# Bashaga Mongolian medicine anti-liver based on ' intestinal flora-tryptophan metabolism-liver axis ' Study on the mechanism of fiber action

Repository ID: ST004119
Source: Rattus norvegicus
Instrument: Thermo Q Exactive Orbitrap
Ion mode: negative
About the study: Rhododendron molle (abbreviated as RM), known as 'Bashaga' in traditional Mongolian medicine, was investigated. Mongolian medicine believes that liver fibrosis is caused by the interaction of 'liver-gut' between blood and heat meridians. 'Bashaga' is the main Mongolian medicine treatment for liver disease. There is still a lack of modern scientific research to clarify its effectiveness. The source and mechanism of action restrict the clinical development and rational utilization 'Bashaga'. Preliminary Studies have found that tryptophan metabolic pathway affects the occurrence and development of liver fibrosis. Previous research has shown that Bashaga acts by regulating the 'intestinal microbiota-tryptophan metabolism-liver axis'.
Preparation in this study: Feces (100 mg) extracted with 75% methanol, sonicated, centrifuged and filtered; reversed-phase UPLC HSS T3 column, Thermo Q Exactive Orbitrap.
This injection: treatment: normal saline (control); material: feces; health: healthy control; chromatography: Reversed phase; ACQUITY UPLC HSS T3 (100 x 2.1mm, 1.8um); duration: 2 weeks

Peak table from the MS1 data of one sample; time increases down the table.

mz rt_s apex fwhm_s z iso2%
158.081 126 5.2e4 10 - -
233.012 126 5.1e4 8 - -
643.173 126 4.8e4 12 - -
166.995 126 4.8e4 8 - -
591.087 126 4.6e4 17 - -
701.191 126 4.6e4 14 - -
200.997 126 4.2e4 12 - -
228.967 126 4.1e4 12 - -
303.120 126 3.9e4 10 - -
243.099 126 3.7e4 12 - -
306.050 126 3.6e4 9 - -
509.128 126 3.5e4 12 - -
621.188 126 3.3e4 9 - -
170.045 126 3.0e4 21 - -
155.045 126 3.0e4 9 - -
123.008 126 2.9e4 40 - -
344.865 126 2.9e4 33 - -
172.910 126 2.2e4 21 - -
236.023 128 4.1e5 10 - -
314.055 128 3.0e5 9 - -
341.109 128 2.3e5 12 - -
305.136 128 2.1e5 11 - -
149.045 128 1.9e5 11 - -
153.030 128 1.7e5 9 - -
827.268 128 1.7e5 9 1 -
262.130 128 1.7e5 11 - -
621.098 128 1.5e5 12 - -
288.120 128 1.5e5 15 - -
150.041 128 1.5e5 9 - -
197.042 128 1.5e5 9 - -
204.087 128 1.3e5 12 - -
563.183 128 1.3e5 10 - -
536.147 128 1.2e5 12 - -
229.952 128 1.2e5 9 - -
603.178 128 1.2e5 15 - -
198.088 128 1.2e5 12 - -
187.108 128 1.2e5 9 - -
385.038 128 1.1e5 9 - -
158.045 128 1.1e5 10 - -
125.023 128 1.1e5 9 - -
228.099 128 1.1e5 12 - -
413.130 128 1.0e5 12 - -
252.946 128 1.0e5 9 - -
262.057 128 9.8e4 14 - -
473.151 128 9.8e4 12 - -
305.081 128 9.6e4 9 - -
174.076 128 9.6e4 9 - -
567.161 128 9.1e4 12 - -
233.947 128 8.9e4 11 - -
281.088 128 8.2e4 10 - -
172.097 128 8.0e4 11 - -
262.093 128 8.0e4 15 - -
721.204 128 8.0e4 11 - -
244.119 128 7.6e4 13 - -
681.209 128 6.9e4 10 - -
163.060 128 6.9e4 42 - -
227.023 128 6.3e4 12 - -
172.954 128 6.0e4 13 - -
371.120 128 5.3e4 12 - -
241.002 128 5.3e4 15 - -
725.236 128 5.2e4 9 - -
278.125 128 5.0e4 12 - -
218.103 128 5.0e4 12 - -
388.046 128 4.9e4 9 - -
234.007 128 4.9e4 12 - -
211.028 128 4.6e4 12 - -
615.177 128 4.4e4 13 - -
361.126 128 3.9e4 8 - -
339.095 128 3.8e4 15 - -
273.110 128 3.8e4 12 - -
580.173 128 3.6e4 8 - -
245.957 128 3.6e4 10 - -
315.862 128 3.5e4 12 - -
239.115 128 3.2e4 9 - -
541.136 128 3.0e4 9 - -
187.904 128 2.9e4 42 - -
388.110 128 2.8e4 10 - -
718.125 128 2.7e4 17 - -
171.946 130 3.5e5 11 - -
231.931 130 2.2e5 48 - -
188.949 130 1.5e5 9 - -
218.982 130 9.8e4 9 - -
251.077 130 8.8e4 13 - -
213.889 130 7.5e4 11 - -
320.045 130 6.7e4 11 - -
346.056 130 5.3e4 11 - -
176.035 130 3.9e4 49 - -
319.115 130 3.8e4 21 - -
157.011 130 3.3e4 11 - -
119.034 130 3.3e4 9 - -
117.918 130 3.2e4 46 - -
275.125 133 3.3e5 13 - -
148.043 133 1.7e5 9 - -
280.104 133 1.6e5 11 - -
205.028 133 1.0e5 9 - -
190.071 133 7.0e4 11 - -
296.089 133 4.7e4 15 - -
123.945 133 3.3e4 49 - -
221.950 135 4.0e5 9 - -
137.035 135 2.6e5 11 - -
240.924 135 1.5e5 9 - -
284.958 135 1.2e5 9 - -
273.966 135 1.2e5 11 - -
293.974 135 1.1e5 11 - -
267.955 135 9.8e4 9 - -
334.035 135 9.7e4 13 - -
207.051 135 7.8e4 33 - -
206.012 135 6.5e4 15 - -
251.983 135 4.6e4 9 - -
295.939 135 4.5e4 17 - -
310.964 135 4.2e4 9 - -
223.965 135 4.0e4 9 - -
292.967 135 3.9e4 11 - -
116.924 135 3.7e4 27 - -
180.899 135 3.3e4 11 - -
233.953 135 2.9e4 9 - -
306.976 135 2.9e4 9 - -
245.043 135 2.6e4 11 - -
223.937 135 2.5e4 9 - -
157.930 135 2.2e4 13 - -
161.913 137 3.0e5 17 - -
209.949 137 1.5e5 13 - -
282.866 137 1.3e5 11 - -
284.863 137 1.1e5 9 - -
312.953 137 8.1e4 9 - -
303.936 137 7.6e4 9 - -
185.056 137 6.1e4 19 - -
231.895 137 3.8e4 40 - -
137.891 137 3.7e4 23 - -
274.120 137 3.5e4 11 - -
236.961 137 3.2e4 9 - -
301.936 137 2.7e4 12 - -
280.869 137 2.6e4 11 - -
211.946 137 2.5e4 11 - -
251.846 139 2.9e5 11 - -
146.965 139 2.0e5 15 - -
207.836 139 1.5e5 9 - -
259.878 139 1.5e5 9 - -
232.859 139 1.1e5 9 - -
157.862 139 1.1e5 15 - -
225.926 139 1.1e5 11 - -
231.882 139 9.8e4 9 - -
215.868 139 7.7e4 9 - -
204.863 139 7.5e4 11 - -
278.853 139 6.8e4 13 - -
234.856 139 6.4e4 11 - -
253.843 139 5.3e4 9 - -
206.860 139 5.2e4 9 - -
177.844 139 4.7e4 11 - -
209.833 139 4.5e4 9 - -
220.834 139 3.4e4 11 - -
197.889 139 3.3e4 9 - -
369.844 139 3.1e4 9 - -
246.864 139 2.9e4 9 - -
196.926 139 2.7e4 11 - -
220.873 139 2.6e4 9 - -
161.893 139 2.6e4 11 - -
183.912 139 2.4e4 11 - -
246.886 139 2.4e4 11 - -
174.863 139 2.4e4 11 - -
221.842 139 2.4e4 11 - -
262.851 139 2.2e4 11 - -
228.821 139 1.8e4 9 - -
114.950 139 1.6e4 11 - -
276.868 141 2.1e5 9 - -
252.916 141 1.8e5 17 - -
205.839 141 1.7e5 9 - -
261.851 141 1.6e5 46 - -
352.854 141 1.1e5 15 - -
146.922 141 1.0e5 61 - -
218.876 141 7.7e4 13 - -
162.893 141 6.2e4 56 - -
242.887 141 6.0e4 9 - -
225.897 141 5.9e4 13 - -
269.907 141 5.7e4 11 - -
309.856 141 5.5e4 42 - -
324.846 141 5.4e4 11 - -
241.911 141 5.4e4 9 - -
217.865 141 5.3e4 11 - -
161.849 141 5.2e4 9 - -
148.918 141 5.0e4 13 - -
163.940 141 4.8e4 48 - -
226.909 141 4.8e4 9 - -
163.846 141 4.7e4 9 - -
214.892 141 4.6e4 9 - -
156.894 141 4.2e4 46 - -
179.841 141 4.0e4 11 - -
326.846 141 3.8e4 9 - -
152.894 141 2.5e4 11 - -
180.918 141 2.4e4 11 - -
297.827 141 2.3e4 9 - -
209.918 141 2.0e4 11 - -
591.178 145 2.8e5 10 - -
563.183 145 2.5e5 10 - -
677.214 145 2.2e5 14 - -
132.922 145 1.5e5 12 - -
635.204 145 1.3e5 10 - -
608.169 145 1.3e5 10 - -
247.028 145 1.2e5 16 - -
855.261 145 1.2e5 8 - -
